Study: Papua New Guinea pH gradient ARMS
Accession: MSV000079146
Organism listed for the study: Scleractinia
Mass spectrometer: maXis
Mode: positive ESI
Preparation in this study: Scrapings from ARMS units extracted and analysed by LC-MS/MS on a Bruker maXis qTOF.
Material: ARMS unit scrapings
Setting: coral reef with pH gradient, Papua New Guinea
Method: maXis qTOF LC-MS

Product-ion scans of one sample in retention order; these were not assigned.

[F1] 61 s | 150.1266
• 105.0621=112
• 107.0810=119
• 120.0800=221
• 121.0910=119
• 122.0960=122
• 134.0957=383
• 135.1030=999
• 136.1087=53
• 150.1251=215

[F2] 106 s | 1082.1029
• 106.9225=125
• 115.0560=127
• 144.0500=108
• 144.0802=999
• 145.0837=206
• 158.0555=118
• 161.1060=671
• 162.1030=47
• 770.8479=108
• 893.5557=147
• 921.9944=176
• 1059.9829=93

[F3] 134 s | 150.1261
• 91.0576=177
• 105.0520=80
• 107.0687=125
• 116.9271=112
• 120.0806=328
• 121.0822=67
• 133.0677=123
• 134.0980=872
• 134.9406=80
• 135.1037=999
• 135.9412=91
• 136.1078=110
• 137.1097=147

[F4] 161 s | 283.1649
• 105.9454=182
• 116.0488=132
• 136.0604=130
• 141.0209=120
• 142.0912=130
• 150.0080=116
• 165.0405=128
• 178.0857=128
• 178.1082=139
• 194.1084=118
• 195.0178=120
• 195.1095=545
• 204.9092=128
• 207.1100=118
• 208.1209=128
• 209.1282=999
• 210.1361=177
• 211.1420=139
• 212.9113=163
• 217.1047=135
• 223.0614=130
• 223.1121=149
• 224.1500=205
• 241.1204=156
• 253.1111=161
• 265.9054=137
• 270.9496=118
• 283.1692=307

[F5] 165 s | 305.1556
• 91.0576=106
• 107.0440=95
• 126.0284=95
• 132.0802=115
• 139.0331=99
• 139.0918=95
• 142.1195=92
• 147.0464=92
• 151.9764=150
• 155.0735=139
• 156.0316=105
• 164.0581=132
• 165.0326=101
• 167.0817=101
• 174.9830=105
• 175.1094=93
• 220.0644=105
• 221.0013=101
• 222.8929=93
• 226.9072=169
• 228.0808=95
• 229.2334=92
• 236.0296=128
• 242.1905=149
• 246.0463=108
• 257.1192=101
• 277.8955=97
• 305.1586=999

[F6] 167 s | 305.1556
• 109.0609=63
• 112.0890=77
• 115.0873=119
• 119.9658=84
• 123.0877=75
• 129.1009=72
• 130.9982=58
• 132.0252=64
• 136.0689=66
• 140.0712=67
• 145.0957=78
• 150.1078=75
• 151.0749=79
• 164.0243=63
• 165.0965=76
• 174.0391=57
• 186.9839=87
• 189.1619=69
• 194.9536=60
• 198.1231=59
• 202.9592=65
• 209.0202=64
• 211.1519=82
• 212.0059=57
• 224.9030=73
• 241.9366=70
• 261.3263=78
• 305.1560=999

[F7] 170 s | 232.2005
• 100.0765=118
• 110.0723=155
• 113.9829=44
• 117.0716=170
• 126.1314=229
• 129.1080=109
• 131.0031=116
• 133.9626=118
• 142.0164=168
• 142.9062=94
• 146.1071=118
• 146.8996=138
• 150.0691=109
• 152.1436=136
• 154.1578=999
• 155.1689=138
• 162.1034=173
• 172.0734=121
• 181.0265=118
• 182.9945=72
• 184.0811=111
• 185.0382=136
• 188.0581=101
• 196.0337=148
• 197.1684=106
• 210.9529=150
• 211.0484=94

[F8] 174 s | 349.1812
• 117.0695=162
• 120.0838=168
• 128.0722=165
• 135.0566=183
• 136.9225=153
• 139.0381=180
• 140.0891=180
• 142.0154=222
• 143.0037=183
• 180.8873=165
• 181.0184=204
• 202.9852=180
• 206.1562=156
• 207.0974=159
• 209.0754=237
• 209.1099=168
• 213.9582=201
• 219.0475=180
• 221.0462=186
• 231.1150=162
• 236.0332=198
• 244.1462=162
• 261.1564=207
• 282.1088=159
• 307.1011=183
• 316.0554=165
• 319.0060=156
• 349.1834=999

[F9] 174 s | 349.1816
• 118.0534=109
• 127.0315=107
• 129.1035=212
• 141.1108=97
• 144.1244=97
• 157.0703=95
• 158.9315=107
• 160.9903=101
• 161.0863=111
• 173.0882=126
• 176.0353=105
• 197.1079=95
• 201.1068=117
• 206.0790=103
• 217.1143=111
• 222.0770=160
• 230.9274=113
• 240.8703=105
• 243.9814=95
• 249.1689=197
• 252.1465=111
• 255.0559=95
• 260.0576=130
• 263.9878=155
• 286.0736=117
• 286.1713=103
• 312.1824=120
• 349.1833=999

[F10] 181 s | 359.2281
• 102.0610=999
• 135.0426=582
• 144.0669=593
• 145.0575=582
• 152.0796=692
• 152.9521=692
• 158.0068=593
• 166.0878=648
• 189.1210=593
• 205.0969=659
• 211.1174=593
• 222.0145=593
• 227.1017=637
• 228.1291=604
• 241.1419=724
• 243.1405=648
• 247.1123=615
• 251.1517=637
• 262.9667=736
• 266.9740=702
• 275.0004=637
• 308.1268=637
• 311.1772=626
• 313.0793=812
• 315.1746=692
• 318.9984=659
• 330.9955=648
• 357.1758=692

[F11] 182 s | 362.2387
• 103.0566=61
• 111.0779=119
• 124.0878=62
• 127.0470=75
• 129.1004=71
• 130.0502=67
• 135.0957=76
• 139.0990=75
• 144.0597=67
• 157.0277=69
• 167.0870=79
• 193.0384=73
• 195.0927=69
• 209.0337=82
• 213.0912=68
• 221.0163=62
• 229.1221=67
• 229.9362=77
• 237.1268=67
• 243.1673=68
• 245.1046=68
• 266.9805=80
• 288.1844=72
• 290.1676=76
• 309.0568=64
• 324.9370=63
• 360.6710=71
• 362.2392=999

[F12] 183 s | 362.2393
• 110.0672=161
• 116.0723=229
• 119.0370=179
• 129.1046=299
• 132.0825=146
• 141.0468=196
• 147.0746=146
• 153.0998=152
• 156.0765=164
• 160.9927=167
• 167.0895=173
• 187.0657=190
• 188.9212=144
• 211.9423=170
• 217.0312=144
• 217.1339=179
• 219.1532=170
• 225.0196=193
• 226.0836=144
• 260.0637=146
• 268.9286=226
• 272.0348=182
• 275.1588=176
• 276.8914=170
• 279.1379=176
• 316.0691=149
• 356.0972=158
• 362.2431=999

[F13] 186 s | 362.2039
• 110.0735=102
• 115.0797=120
• 116.0712=295
• 120.0824=999
• 121.0825=115
• 125.0741=122
• 156.0642=129
• 173.1008=107
• 174.0289=133
• 178.1088=111
• 191.1078=107
• 194.1184=109
• 195.0957=115
• 198.0310=111
• 201.1124=100
• 207.0571=100
• 219.0209=107
• 219.1526=190
• 225.1004=102
• 261.1244=116
• 276.0577=109
• 285.0847=199
• 293.1554=102
• 301.0036=115
• 322.9027=109
• 325.0449=111
• 337.2053=135
• 338.9068=118

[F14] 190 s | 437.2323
• 159.1045=154
• 172.0416=142
• 175.1254=137
• 182.0425=134
• 201.1235=164
• 211.1261=134
• 225.1241=157
• 232.8820=157
• 233.0825=139
• 239.0696=194
• 259.0954=157
• 267.0619=142
• 269.0429=134
• 285.1148=162
• 286.1373=147
• 300.0719=147
• 303.9247=142
• 316.9260=149
• 325.0698=129
• 331.3795=142
• 332.0138=139
• 359.1156=132
• 368.1286=132
• 416.2203=134
• 417.1832=144
• 420.1395=162
• 423.2455=159
• 437.2359=999

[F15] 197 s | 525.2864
• 119.0455=89
• 141.0433=88
• 161.0910=98
• 165.0556=123
• 165.0863=116
• 171.1136=116
• 178.0899=89
• 181.0983=88
• 213.1200=94
• 215.1418=109
• 217.0662=88
• 219.0676=103
• 229.1460=98
• 258.9765=99
• 268.0055=93
• 288.1874=121
• 295.1242=88
• 342.2263=138
• 344.3392=103
• 367.6624=96
• 370.0666=114
• 384.4106=129
• 396.4791=113
• 404.7926=88
• 415.2215=98
• 441.0964=134
• 448.2602=99
• 525.2874=999

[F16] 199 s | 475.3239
• 98.9883=148
• 116.0744=99
• 143.0820=104
• 157.1324=106
• 168.0685=122
• 169.1564=110
• 176.0984=133
• 185.0595=106
• 186.1305=129
• 199.1807=116
• 223.0717=129
• 226.0537=127
• 262.2249=103
• 263.1377=103
• 276.8449=146
• 281.1250=129
• 300.0890=101
• 308.9238=123
• 309.1302=112
• 329.1189=110
• 341.2406=106
• 353.2374=171
• 358.1769=120
• 386.8966=118
• 402.0348=135
• 426.1942=108
• 433.1785=110
• 475.3272=999

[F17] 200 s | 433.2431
• 103.0535=178
• 110.0713=175
• 116.0692=633
• 117.0727=376
• 118.0726=185
• 120.0800=821
• 130.0479=188
• 136.0735=185
• 143.1164=756
• 170.0583=181
• 171.1110=999
• 173.1267=226
• 181.1358=178
• 182.1014=205
• 184.1077=215
• 185.0432=185
• 189.0743=222
• 190.9397=178
• 201.1205=263
• 234.9363=205
• 243.0895=205
• 263.1321=202
• 269.1145=229
• 279.1676=175
• 296.1920=192
• 301.9569=198
• 398.4154=236
• 412.1493=236

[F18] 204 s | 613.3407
• 120.0858=158
• 199.1891=176
• 201.1234=189
• 205.0714=217
• 227.1021=158
• 233.1613=151
• 255.0174=151
• 272.0117=164
• 287.1716=167
• 302.1577=167
• 334.8810=176
• 353.1625=176
• 354.0345=158
• 357.2292=217
• 363.0674=151
• 385.1995=199
• 440.0065=189
• 443.4699=224
• 463.2880=189
• 492.8526=189
• 502.7768=176
• 504.9077=189
• 525.0859=180
• 546.1710=186
• 548.7880=154
• 550.2809=211
• 556.2635=154
• 613.3403=999

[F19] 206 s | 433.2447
• 116.0688=788
• 120.0801=999
• 130.0501=131
• 132.0824=106
• 137.0806=114
• 143.1159=330
• 159.0943=135
• 163.0801=102
• 170.0531=116
• 171.1136=222
• 173.1319=102
• 200.1817=116
• 206.9308=160
• 217.9615=104
• 223.0831=110
• 229.1159=114
• 257.1000=122
• 263.1430=187
• 264.1555=189
• 270.1177=145
• 324.9511=131
• 335.6643=135
• 344.0698=131
• 347.1072=112
• 348.9413=112
• 349.3727=149
• 354.1355=153
• 433.2404=112

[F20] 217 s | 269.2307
• 97.9891=110
• 99.1172=129
• 110.0777=124
• 126.1025=999
• 127.0404=45
• 127.1212=134
• 134.9479=138
• 136.9714=79
• 143.1306=241
• 149.0979=95
• 150.9700=141
• 151.0703=134
• 168.9367=136
• 174.0657=129
• 181.0264=131
• 184.0297=86
• 184.0648=107
• 209.0149=126
• 215.0482=143
• 217.9472=153
• 218.0148=117
• 220.8922=150
• 225.0766=110
• 236.8747=69
• 249.1092=129
• 267.0946=79
• 269.2298=322

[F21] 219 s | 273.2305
• 94.0668=337
• 103.0564=169
• 107.0810=165
• 108.0821=159
• 118.0682=169
• 120.0748=156
• 121.0997=162
• 125.0649=253
• 127.1029=169
• 131.0847=165
• 135.1048=175
• 137.0083=159
• 137.1061=532
• 145.0981=156
• 157.0966=221
• 164.0777=234
• 170.9287=159
• 174.1178=162
• 176.0533=169
• 186.1275=178
• 187.0055=227
• 199.1523=156
• 209.1266=169
• 215.1586=178
• 230.1902=999
• 231.2003=425
• 243.2104=185
• 273.2327=370

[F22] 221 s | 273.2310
• 94.0647=550
• 95.0660=163
• 107.0852=291
• 121.0999=178
• 124.1144=189
• 130.9801=163
• 131.0839=160
• 133.1036=268
• 135.0842=224
• 136.1178=175
• 137.1093=282
• 143.0439=178
• 144.9281=169
• 155.0786=172
• 160.1124=239
• 161.1350=195
• 165.1360=166
• 173.1290=306
• 189.0799=181
• 189.1565=184
• 201.1432=204
• 203.1437=166
• 216.1735=163
• 230.1880=999
• 231.1959=384
• 250.9940=195
• 256.2043=172
• 273.2336=408

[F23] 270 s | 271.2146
• 90.0237=181
• 93.0721=133
• 107.0623=198
• 111.0652=154
• 114.9216=184
• 122.0785=130
• 132.9828=146
• 135.0929=384
• 136.0995=660
• 137.1039=130
• 137.1272=173
• 146.0658=176
• 155.0165=168
• 155.0834=160
• 158.0617=135
• 162.9936=192
• 168.9002=135
• 171.1084=152
• 177.1344=171
• 187.1192=146
• 188.1296=187
• 188.9156=133
• 202.1398=160
• 203.1549=154
• 219.0382=133
• 224.9477=195
• 230.1896=227
• 271.2175=999

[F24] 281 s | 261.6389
• 107.0845=999
• 107.0995=464
• 140.9899=526
• 151.0723=464
• 180.0579=447
• 180.0927=429
• 186.0841=456
• 187.0872=543
• 188.1040=429
• 190.0908=561
• 194.1097=631
• 195.1203=526
• 196.8979=421
• 197.0571=526
• 198.9614=473
• 204.1318=578
• 208.1061=762
• 209.0892=482
• 247.1149=517
• 252.1964=832
• 257.0616=526
• 260.1179=421

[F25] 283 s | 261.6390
• 101.9464=600
• 107.0873=985
• 120.0313=671
• 120.0836=728
• 134.9384=742
• 142.0792=956
• 150.0761=742
• 154.9868=785
• 158.0465=657
• 159.1142=728
• 174.9910=714
• 179.0900=999
• 180.1008=542
• 185.1272=742
• 186.0001=557
• 194.1043=828
• 205.0913=942
• 209.0548=742
• 217.1250=671
• 218.9411=728
• 220.9245=728
• 223.1486=600
• 235.0370=728
• 235.0950=813
• 235.1255=799
• 237.1654=614
• 239.0664=799
• 241.9522=542

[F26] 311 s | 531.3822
• 100.1124=113
• 129.1013=170
• 137.0577=110
• 158.9642=128
• 166.0599=139
• 175.9087=134
• 181.0854=123
• 203.1781=103
• 220.9368=121
• 291.0197=108
• 291.1962=144
• 311.1040=123
• 320.8964=118
• 330.0482=123
• 342.1868=128
• 355.1821=116
• 388.1354=162
• 400.9868=128
• 404.8458=134
• 421.3649=116
• 423.4018=154
• 424.7255=121
• 425.0496=177
• 448.2700=113
• 493.0923=121
• 528.2797=118
• 529.3788=144
• 531.3871=999

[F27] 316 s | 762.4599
• 158.9640=35
• 196.1005=35
• 196.1314=999
• 197.1388=103
• 225.1347=31
• 306.1947=36
• 307.1985=32
• 337.2016=44
• 362.9388=39
• 408.2287=61
• 408.2536=42
• 433.0422=31
• 447.1241=36
• 447.1872=35
• 481.2493=41
• 582.7833=40
• 603.3557=35
• 614.8350=42
• 685.2526=30
• 703.2225=32
• 745.4404=310
• 745.5765=41
• 746.4470=106
• 747.1261=33
• 747.4398=80
• 748.4377=33
• 748.4758=38
• 762.4642=112

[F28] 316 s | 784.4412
• 175.9560=131
• 205.0802=139
• 230.0782=84
• 233.0674=120
• 243.1271=92
• 288.9283=118
• 342.2307=110
• 374.0096=105
• 387.2220=110
• 417.9316=89
• 426.8770=146
• 430.1811=84
• 439.3560=94
• 521.7854=86
• 534.2975=107
• 538.8892=173
• 555.2601=107
• 609.3597=115
• 626.1626=97
• 638.8153=123
• 644.6888=131
• 652.8856=94
• 656.6898=110
• 682.8115=89
• 693.3881=128
• 719.3364=131
• 778.6711=97
• 784.4492=999

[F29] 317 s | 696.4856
• 109.0320=76
• 126.0550=465
• 127.0414=62
• 127.0559=105
• 138.0542=56
• 144.0643=145
• 168.0628=190
• 186.0753=489
• 199.1332=56
• 204.0868=999
• 205.0878=306
• 206.0898=56
• 211.1378=68
• 217.0872=57
• 226.9555=132
• 278.8955=62
• 288.9182=63
• 337.3077=64
• 339.1670=63
• 357.1010=59
• 404.3611=65
• 421.3748=77
• 466.4510=63
• 467.2982=62
• 485.0377=69
• 492.8842=61
• 525.2325=59
• 593.4107=68

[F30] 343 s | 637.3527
• 127.0314=75
• 158.9615=60
• 171.1165=49
• 193.1049=68
• 209.0781=52
• 213.9639=68
• 226.9585=49
• 351.1500=81
• 365.1085=999
• 366.1107=143
• 367.0948=64
• 382.1749=76
• 431.0898=53
• 437.1910=52
• 454.2644=54
• 463.2715=60
• 485.1035=74
• 498.3071=73
• 513.0350=60
• 527.1407=52
• 537.0336=70
• 537.8180=50
• 545.2837=60
• 607.3571=57
• 618.1656=52
• 621.3703=62
• 635.5099=67
• 637.3555=857

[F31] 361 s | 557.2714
• 119.0676=153
• 161.1294=108
• 193.0885=108
• 200.9460=113
• 222.9499=148
• 231.9630=121
• 275.1097=108
• 279.1683=121
• 288.9354=153
• 301.1055=219
• 307.1534=143
• 307.9003=111
• 308.1623=96
• 310.8653=106
• 321.1174=121
• 327.1908=150
• 335.2532=128
• 381.1915=121
• 422.2191=103
• 422.8654=135
• 425.1850=98
• 437.2232=118
• 443.2072=98
• 449.2649=101
• 451.3047=113
• 485.9941=138
• 513.1120=167
• 557.2760=999

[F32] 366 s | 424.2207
• 49.0793=184
• 90.9782=123
• 121.0652=151
• 126.8904=114
• 156.0296=184
• 173.1273=160
• 175.1021=145
• 181.0936=169
• 186.9274=178
• 197.0467=163
• 199.0240=203
• 207.1721=126
• 220.9377=141
• 235.0591=145
• 237.1048=135
• 238.1510=154
• 251.1429=160
• 258.9807=157
• 288.9120=114
• 291.0946=169
• 293.1014=123
• 314.1868=123
• 334.8929=154
• 350.1592=135
• 377.1228=135
• 388.2441=197
• 390.2598=111
• 424.2221=999

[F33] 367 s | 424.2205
• 91.0026=161
• 95.0843=147
• 129.0761=159
• 135.0009=117
• 149.0428=143
• 149.0588=143
• 158.9613=103
• 171.0617=133
• 210.0805=89
• 236.1123=89
• 246.1088=150
• 289.1480=119
• 299.1210=180
• 301.0068=133
• 305.1714=133
• 316.8408=91
• 339.1886=143
• 347.1815=136
• 357.1306=98
• 360.1911=122
• 372.2793=131
• 388.2469=580
• 389.2467=138
• 390.2611=94
• 399.2662=117
• 413.0834=124
• 422.2509=94
• 424.2231=999

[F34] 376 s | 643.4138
• 158.9765=202
• 205.0858=136
• 225.0466=199
• 226.9591=180
• 255.1353=124
• 259.1468=140
• 268.9549=155
• 306.9055=136
• 319.9733=177
• 322.9706=133
• 382.8209=152
• 395.8698=124
• 402.1509=124
• 415.1452=146
• 419.8705=174
• 433.1375=168
• 492.0670=124
• 506.8598=143
• 507.9850=127
• 518.3587=136
• 527.3325=171
• 543.8392=127
• 597.3488=180
• 598.3171=171
• 602.2716=143
• 607.9799=140
• 634.1208=164
• 643.4180=999

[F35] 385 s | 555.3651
• 109.1026=43
• 147.0392=39
• 173.0664=33
• 195.1149=35
• 216.9227=41
• 217.0869=37
• 247.1183=33
• 249.1472=31
• 266.9154=32
• 276.2360=31
• 290.1539=38
• 291.2160=44
• 293.2061=33
• 307.2296=34
• 313.1356=37
• 341.1744=34
• 351.0712=33
• 352.2319=34
• 377.6630=33
• 406.2357=37
• 451.2910=45
• 460.0680=33
• 495.3468=111
• 496.3381=60
• 497.3464=32
• 532.1554=35
• 538.3621=32
• 555.3664=999

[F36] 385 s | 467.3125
• 129.1018=118
• 131.0507=67
• 150.0688=131
• 158.9588=82
• 169.1021=95
• 192.9332=99
• 202.0757=95
• 222.1419=95
• 289.9810=101
• 307.1423=78
• 315.2059=92
• 327.2981=105
• 328.2926=75
• 330.8108=77
• 334.8664=95
• 339.1515=69
• 347.2001=80
• 349.0418=93
• 381.2884=71
• 382.3028=75
• 394.3384=86
• 401.1613=82
• 402.1744=90
• 439.4765=75
• 449.2893=161
• 450.2926=77
• 464.2995=95
• 467.3163=999

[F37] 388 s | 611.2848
• 135.0009=56
• 135.1189=68
• 175.0700=61
• 226.9477=57
• 304.9084=60
• 307.8299=55
• 318.8810=54
• 329.1659=49
• 357.1457=66
• 387.2177=56
• 423.8638=49
• 427.1274=54
• 484.7830=56
• 494.5773=74
• 497.2098=56
• 509.7894=60
• 538.2555=133
• 539.2657=100
• 540.2612=51
• 545.3435=50
• 548.9280=53
• 551.2608=58
• 565.3028=65
• 567.2947=332
• 568.3039=74
• 570.2726=54
• 609.3936=50
• 611.2857=999

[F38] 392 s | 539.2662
• 184.0682=66
• 200.9501=100
• 221.9579=63
• 233.1581=80
• 236.9262=66
• 295.1584=55
• 306.8841=97
• 312.9100=69
• 331.1183=82
• 348.2166=78
• 356.8671=75
• 356.9047=55
• 383.7632=59
• 394.8442=54
• 395.9879=118
• 425.1222=59
• 430.2959=69
• 462.3671=66
• 467.2886=65
• 499.3277=105
• 500.3518=88
• 509.2577=61
• 510.2249=65
• 511.2578=87
• 521.2799=67
• 532.5085=60
• 537.3471=95
• 539.2646=999

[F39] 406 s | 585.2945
• 311.1002=23
• 313.1137=135
• 314.1172=23
• 315.1326=999
• 316.1367=278
• 317.1422=39
• 585.2980=24

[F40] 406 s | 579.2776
• 117.0693=36
• 160.9927=31
• 179.0022=35
• 186.0327=36
• 219.9199=28
• 237.1409=31
• 268.0742=35
• 269.1342=34
• 270.1964=30
• 271.0791=32
• 273.1074=29
• 291.0801=30
• 293.1328=31
• 294.1407=28
• 299.0866=37
• 307.1032=30
• 307.2505=34
• 309.1154=999
• 310.1213=225
• 310.3280=30
• 311.1194=57
• 314.1189=28
• 315.1281=60
• 327.1243=280
• 328.1238=75
• 330.1655=29
• 335.1141=29
• 345.1405=30

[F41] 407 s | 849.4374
• 123.0392=33
• 133.0862=39
• 178.1378=40
• 184.0753=34
• 293.1448=53
• 294.1407=32
• 308.9228=37
• 309.1170=999
• 309.6693=31
• 310.1236=237
• 310.8098=30
• 311.1201=45
• 311.1467=47
• 312.1140=54
• 312.2487=36
• 313.1008=49
• 325.1165=56
• 326.1039=34
• 327.0789=31
• 327.1283=419
• 328.1264=138
• 331.1029=34
• 344.1279=32
• 369.9100=34
• 431.1718=34
• 468.0895=34
• 539.3369=33
• 579.2040=30

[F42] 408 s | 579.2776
• 105.0684=144
• 142.9368=167
• 184.0726=282
• 211.0276=199
• 211.0566=158
• 219.1384=147
• 301.1399=343
• 302.1437=199
• 305.1643=173
• 309.1156=999
• 310.1192=449
• 311.1507=216
• 312.1326=167
• 313.1169=345
• 314.1165=153
• 315.1289=463
• 327.1235=443
• 331.1112=158
• 341.1008=153
• 343.1217=153
• 351.1270=153
• 375.0837=161
• 378.8512=150
• 383.7828=153
• 420.8860=193
• 445.0872=179
• 535.3461=179
• 546.3522=155

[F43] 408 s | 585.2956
• 158.9622=116
• 181.0207=77
• 242.1410=111
• 301.1475=90
• 304.1951=109
• 310.1176=74
• 310.9032=77
• 311.1032=74
• 312.1537=77
• 313.1196=142
• 313.1636=81
• 314.1360=100
• 315.1288=999
• 317.1454=74
• 325.1054=81
• 329.1080=83
• 331.1148=94
• 332.1110=83
• 347.2185=77
• 421.8828=76
• 457.1570=76
• 465.2347=77
• 491.0030=83
• 499.8224=112
• 541.1176=109
• 542.2849=76
• 553.1697=76
• 583.3121=77

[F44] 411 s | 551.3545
• 62.9571=142
• 107.9703=100
• 125.0225=103
• 167.0710=100
• 181.0792=136
• 184.0651=103
• 203.1431=121
• 220.9369=124
• 260.1945=116
• 262.9190=106
• 288.1936=113
• 307.2706=136
• 329.2299=103
• 351.1859=111
• 361.2938=103
• 363.2939=98
• 378.2656=124
• 393.9225=93
• 397.2634=129
• 415.0869=198
• 418.0725=118
• 423.2851=129
• 425.2896=113
• 482.2303=106
• 484.3627=121
• 491.0503=106
• 549.2715=95
• 551.3586=999

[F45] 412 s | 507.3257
• 104.1056=219
• 108.0863=149
• 123.0810=177
• 150.1345=191
• 172.0599=166
• 175.0698=198
• 193.0796=149
• 201.0950=198
• 207.1312=212
• 236.9228=160
• 288.9278=170
• 292.8686=146
• 321.9372=146
• 341.3800=187
• 342.2226=198
• 364.2397=149
• 371.1626=246
• 373.1588=205
• 375.1914=156
• 379.3004=229
• 380.3011=194
• 380.3477=156
• 381.0971=156
• 415.7407=156
• 447.3000=201
• 467.8049=180
• 505.2695=170
• 507.3272=999

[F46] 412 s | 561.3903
• 158.9687=91
• 173.0768=101
• 223.0949=103
• 225.0402=142
• 249.1558=84
• 256.1626=113
• 281.1528=108
• 288.9176=108
• 305.1363=94
• 341.1667=103
• 346.9995=166
• 347.2257=96
• 361.2302=96
• 363.1732=101
• 368.8960=118
• 371.1700=135
• 375.2878=106
• 376.2060=122
• 404.1761=91
• 420.8490=101
• 425.2453=94
• 462.2558=84
• 479.2509=86
• 485.1024=156
• 500.1914=91
• 543.3091=108
• 550.7941=118
• 561.3950=999

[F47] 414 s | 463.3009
• 106.0336=199
• 156.0742=162
• 163.1261=182
• 167.9655=118
• 179.1036=127
• 220.9366=156
• 240.9351=144
• 250.1658=130
• 280.8866=130
• 280.9099=136
• 284.2185=182
• 315.1572=205
• 327.2050=136
• 329.1519=118
• 330.9054=139
• 333.1465=124
• 337.1689=141
• 348.2137=121
• 350.2034=130
• 355.1631=118
• 357.1762=115
• 379.1773=121
• 394.2066=150
• 395.2129=165
• 397.3245=139
• 405.2982=124
• 461.1835=211
• 463.3054=999

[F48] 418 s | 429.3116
• 121.1022=179
• 123.0857=163
• 125.0630=160
• 135.1120=201
• 139.1131=185
• 147.0853=166
• 147.1206=201
• 153.0581=179
• 163.1083=179
• 177.1222=204
• 201.1603=185
• 216.1879=172
• 228.1834=191
• 229.1981=175
• 232.9428=169
• 240.2312=220
• 243.1706=211
• 249.1249=160
• 282.1888=227
• 301.2108=402
• 311.3020=163
• 313.2874=163
• 315.1324=169
• 317.0962=188
• 344.2623=204
• 363.1777=172
• 410.8420=166
• 429.3134=999

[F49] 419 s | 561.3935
• 129.0516=81
• 146.0952=145
• 173.0749=108
• 196.0701=97
• 200.9603=110
• 220.9310=133
• 246.9125=104
• 274.1798=79
• 285.0751=81
• 288.9221=83
• 305.1618=87
• 336.8916=102
• 354.8560=91
• 359.2069=81
• 391.0622=97
• 391.2354=106
• 392.2162=91
• 401.2980=79
• 408.8644=93
• 425.1730=85
• 444.8595=116
• 447.2890=108
• 451.2712=100
• 480.4777=112
• 502.2577=108
• 502.2964=91
• 522.2865=102
• 561.4000=999

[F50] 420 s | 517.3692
• 106.9498=812
• 107.0857=795
• 141.1207=881
• 210.9188=694
• 220.1482=999
• 262.9290=559
• 275.1698=982
• 287.1223=592
• 294.1112=609
• 299.1393=931
• 303.1839=627
• 347.2202=661
• 355.0216=898
• 364.1923=863
• 385.1973=677
• 391.2361=829
• 404.7466=457
• 435.1667=694
• 443.2766=948
• 445.2465=779
• 450.8408=559
• 451.1662=508
• 475.2145=762
• 476.2650=661
• 500.3566=914
• 514.0694=575
• 515.2523=627
• 515.2930=457

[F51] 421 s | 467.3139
• 111.0532=165
• 147.0882=218
• 153.1226=120
• 159.1201=135
• 193.1194=172
• 209.0846=135
• 211.0576=110
• 249.1602=159
• 262.9225=132
• 264.9401=147
• 273.9629=193
• 274.2531=165
• 308.0893=172
• 311.2416=116
• 315.1370=150
• 315.1900=172
• 321.2073=129
• 357.1736=126
• 383.2312=123
• 392.2996=135
• 419.2197=129
• 435.8687=175
• 449.3014=999
• 450.3068=187
• 451.2043=159
• 451.3034=135
• 464.2844=129
• 467.3142=199
